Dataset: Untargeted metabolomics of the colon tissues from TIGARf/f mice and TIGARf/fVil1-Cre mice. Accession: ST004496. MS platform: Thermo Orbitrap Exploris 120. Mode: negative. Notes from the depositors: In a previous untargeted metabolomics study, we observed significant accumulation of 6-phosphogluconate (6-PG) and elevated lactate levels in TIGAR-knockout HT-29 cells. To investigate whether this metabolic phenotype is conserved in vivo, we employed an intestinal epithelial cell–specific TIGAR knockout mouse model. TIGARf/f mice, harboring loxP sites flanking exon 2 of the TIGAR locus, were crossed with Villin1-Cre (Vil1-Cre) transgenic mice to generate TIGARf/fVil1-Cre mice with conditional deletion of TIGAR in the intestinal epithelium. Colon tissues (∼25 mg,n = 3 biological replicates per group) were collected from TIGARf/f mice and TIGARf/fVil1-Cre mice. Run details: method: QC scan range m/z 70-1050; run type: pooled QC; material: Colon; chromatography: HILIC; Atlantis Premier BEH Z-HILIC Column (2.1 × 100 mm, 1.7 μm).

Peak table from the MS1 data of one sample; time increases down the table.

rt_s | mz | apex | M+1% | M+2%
543 | 314.9434 | 2.4e4 | - | -
543 | 523.9757 | 2.3e4 | - | -
544 | 205.1598 | 5.2e4 | - | -
544 | 221.1547 | 4.9e4 | - | -
544 | 194.9398 | 3.4e4 | - | -
544 | 385.9742 | 1.7e5 | - | -
544 | 683.1008 | 3.0e4 | - | -
544 | 647.8235 | 2.9e4 | - | -
544 | 674.8432 | 2.5e4 | - | -
545 | 203.0820 | 5.7e4 | - | -
545 | 311.1686 | 1.0e5 | - | -
545 | 250.1449 | 4.7e4 | - | -
545 | 438.9163 | 4.0e4 | - | -
545 | 480.9268 | 3.6e4 | - | -
546 | 84.9906 | 8.1e4 | - | -
546 | 252.9302 | 2.3e4 | - | -
546 | 242.1762 | 9.2e4 | - | -
546 | 249.9557 | 8.7e4 | - | -
546 | 541.9059 | 3.3e4 | - | -
546 | 650.7986 | 2.6e4 | - | -
546 | 424.1770 | 2.5e4 | - | -
546 | 374.9249 | 2.4e4 | - | -
547 | 125.8999 | 3.6e4 | - | -
547 | 119.0170 | 1.3e5 | - | -
547 | 96.0091 | 8.3e4 | - | -
547 | 337.9079 | 6.8e4 | - | -
547 | 193.0869 | 2.8e4 | - | -
547 | 102.0098 | 2.5e4 | - | -
548 | 94.9806 | 1.5e5 | - | -
548 | 121.9440 | 8.6e4 | - | -
548 | 147.9630 | 4.7e4 | - | -
548 | 210.1499 | 4.7e4 | - | -
548 | 644.8502 | 2.4e4 | - | -
548 | 607.8777 | 2.2e4 | - | -
548 | 589.8658 | 3.5e4 | - | -
548 | 309.1725 | 3.2e4 | - | -
548 | 213.1859 | 2.7e4 | - | -
549 | 292.9229 | 5.3e4 | - | -
549 | 146.9584 | 3.8e4 | - | -
549 | 238.0720 | 2.3e4 | - | -
549 | 98.9490 | 1.6e5 | - | -
549 | 298.1296 | 3.8e4 | - | -
549 | 474.8945 | 3.1e4 | - | -
549 | 276.1717 | 2.9e4 | - | -
549 | 156.9441 | 2.7e4 | - | -
549 | 735.7760 | 2.3e4 | - | -
550 | 417.3216 | 4.9e4 | - | -
550 | 504.8880 | 4.4e4 | - | -
550 | 124.0074 | 3.5e4 | - | -
550 | 265.9038 | 3.1e4 | - | -
550 | 325.1843 | 1.7e5 | - | -
550 | 158.9390 | 5.8e4 | - | -
550 | 276.9429 | 4.2e4 | - | -
550 | 154.0632 | 2.8e4 | - | -
551 | 291.0908 | 4.2e4 | - | -
551 | 309.9114 | 2.9e4 | - | -
551 | 206.9216 | 2.5e4 | - | -
551 | 286.9276 | 2.3e4 | - | -
551 | 76.9700 | 9.2e4 | - | -
551 | 313.9466 | 6.6e4 | - | -
551 | 371.9048 | 4.3e4 | - | -
551 | 165.0409 | 2.7e4 | - | -
551 | 120.0204 | 2.5e4 | - | -
552 | 428.9774 | 3.2e4 | - | -
552 | 297.2435 | 3.1e4 | - | -
552 | 459.9027 | 2.7e4 | - | -
552 | 271.9360 | 2.4e4 | - | -
553 | 183.1390 | 4.1e4 | - | -
553 | 356.9131 | 3.6e4 | - | -
553 | 440.8963 | 3.4e4 | - | -
553 | 422.8849 | 2.3e4 | - | -
553 | 128.0353 | 1.6e5 | - | -
553 | 310.8889 | 5.9e4 | - | -
553 | 249.1496 | 3.5e4 | - | -
553 | 507.8627 | 2.8e4 | - | -
553 | 578.8205 | 2.6e4 | - | -
553 | 226.1812 | 2.4e4 | - | -
554 | 284.2676 | 8.3e4 | - | -
554 | 168.9800 | 2.9e4 | - | -
554 | 560.8086 | 2.6e4 | - | -
554 | 209.1546 | 1.4e5 | - | -
554 | 232.9247 | 4.2e4 | - | -
554 | 90.0097 | 2.7e4 | - | -
554 | 294.1798 | 2.5e4 | - | -
555 | 123.9021 | 7.6e4 | - | -
555 | 358.8923 | 3.2e4 | - | -
555 | 157.0393 | 2.4e4 | - | -
555 | 623.9081 | 2.2e4 | - | -
555 | 157.1234 | 1.2e5 | - | -
555 | 146.9583 | 3.8e4 | - | -
555 | 522.8996 | 2.9e4 | - | -
555 | 146.9873 | 2.3e4 | - | -
556 | 223.0370 | 7.2e4 | - | -
556 | 201.9061 | 4.9e4 | - | -
557 | 441.8910 | 3.7e4 | - | -
557 | 196.1343 | 3.2e4 | - | -
557 | 326.1876 | 3.8e4 | - | -
557 | 392.8914 | 3.3e4 | - | -
558 | 398.9236 | 6.9e4 | - | -
558 | 340.2025 | 4.2e4 | - | -
